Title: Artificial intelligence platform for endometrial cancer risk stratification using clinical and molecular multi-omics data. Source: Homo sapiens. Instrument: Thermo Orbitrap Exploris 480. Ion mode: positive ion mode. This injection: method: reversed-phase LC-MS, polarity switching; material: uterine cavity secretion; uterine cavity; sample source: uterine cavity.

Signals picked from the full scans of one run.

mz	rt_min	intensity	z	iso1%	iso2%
625.432	7.90	1.6e6	-	-	-
805.554	7.90	7.8e5	-	-	-
760.579	7.90	7.3e5	-	-	-
95.086	7.90	5.9e5	-	-	-
652.947	7.91	8.7e6	2	76	-
72.081	7.91	5.3e6	-	-	-
73.552	7.91	5.1e6	-	-	-
73.608	7.91	2.4e6	-	-	-
666.415	7.91	1.7e6	2	79	-
603.419	7.91	1.5e6	-	-	-
358.368	7.91	1.4e6	-	-	-
450.310	7.91	1.1e6	-	-	-
143.154	7.91	5.6e5	-	-	-
448.342	7.92	9.5e6	1	43	-
401.287	7.92	9.1e6	1	22	-
71.106	7.92	7.9e6	-	-	-
379.305	7.92	7.8e6	1	19	-
854.583	7.92	5.1e6	1	32	-
71.162	7.92	3.2e6	-	-	-
500.277	7.92	2.7e6	-	-	-
581.405	7.92	2.2e6	2	63	-
659.961	7.92	1.7e6	-	-	-
436.309	7.92	1.7e6	-	-	-
312.362	7.92	1.2e6	-	-	-
288.199	7.92	9.2e5	-	-	-
103.087	7.92	7.4e5	-	-	-
512.415	7.92	5.6e5	-	-	-
762.557	7.93	6.9e6	1	41	-
76.076	7.93	5.7e6	-	-	-
74.097	7.93	1.4e6	-	-	-
71.325	7.93	9.0e5	-	-	-
810.556	7.94	5.4e6	1	49	-
644.403	7.94	2.7e6	2	94	-
559.392	7.94	2.6e6	2	57	-
468.308	7.95	8.9e6	1	22	-
622.389	7.95	4.4e6	-	-	-
490.291	7.95	3.0e6	-	-	-
960.593	7.95	2.9e6	-	-	-
605.886	7.95	2.3e6	-	-	-
637.947	7.95	1.4e6	-	-	-
117.102	7.95	1.3e6	-	-	-
1172.808	7.97	9.7e6	1	76	-
335.279	7.97	8.2e6	-	-	-
718.531	7.97	7.7e6	1	51	-
600.377	7.97	5.2e6	2	102	-
357.261	7.97	4.6e6	-	-	-
537.379	7.97	2.9e6	-	-	-
1177.763	7.97	2.3e6	-	-	-
352.306	7.97	2.2e6	-	-	-
518.323	7.97	1.5e6	-	-	-
145.134	7.97	1.1e6	-	-	-
766.531	7.98	6.7e6	1	58	-
578.364	7.98	6.3e6	2	93	-
916.569	7.98	5.5e6	1	33	-
809.588	7.98	2.2e6	-	-	-
578.393	7.98	1.7e6	-	-	-
502.813	7.98	1.4e6	-	-	-
1133.739	7.99	8.4e6	1	62	-
515.367	7.99	3.1e6	-	-	-
674.504	8.00	8.8e6	1	46	-
84.081	8.00	3.2e6	-	-	-
556.380	8.00	3.1e6	-	-	-
804.550	8.00	2.1e6	-	-	-
872.542	8.01	7.4e6	-	-	-
120.529	8.01	3.2e6	-	-	-
263.270	8.01	3.0e6	-	-	-
722.504	8.02	9.2e6	1	40	-
458.788	8.02	5.4e6	-	-	-
545.360	8.02	4.6e6	2	63	-
534.871	8.02	2.6e6	-	-	-
758.567	8.02	1.8e6	-	-	-
1061.660	8.03	3.0e6	-	-	-
1082.760	8.03	2.7e6	-	-	-
436.775	8.04	8.5e6	-	-	-
115.637	8.04	6.7e6	-	-	-
678.477	8.04	6.6e6	-	-	-
523.346	8.04	5.4e6	-	-	-
428.262	8.04	5.0e6	-	-	-
512.356	8.05	6.9e6	2	53	-
586.452	8.06	9.9e6	-	-	-
512.324	8.06	9.4e6	-	-	-
1017.633	8.06	8.9e6	-	-	-
501.333	8.06	7.2e6	-	-	-
110.857	8.06	7.0e6	-	-	-
406.249	8.06	6.8e6	-	-	-
979.678	8.06	6.3e6	-	-	-
767.463	8.06	5.2e6	-	-	-
745.418	8.06	3.1e6	-	-	-
723.437	8.08	6.7e6	-	-	-
634.453	8.08	4.7e6	-	-	-
516.305	8.08	2.9e6	-	-	-
935.651	8.09	9.1e6	1	59	-
490.311	8.09	7.2e6	-	-	-
590.321	8.09	5.0e6	-	-	-
616.176	8.09	2.9e6	-	-	-
542.426	8.10	8.7e6	-	-	-
457.307	8.11	9.6e6	-	-	-
495.327	8.11	4.8e6	-	-	-
701.393	8.11	3.5e6	-	-	-
679.410	8.12	9.8e6	1	45	-
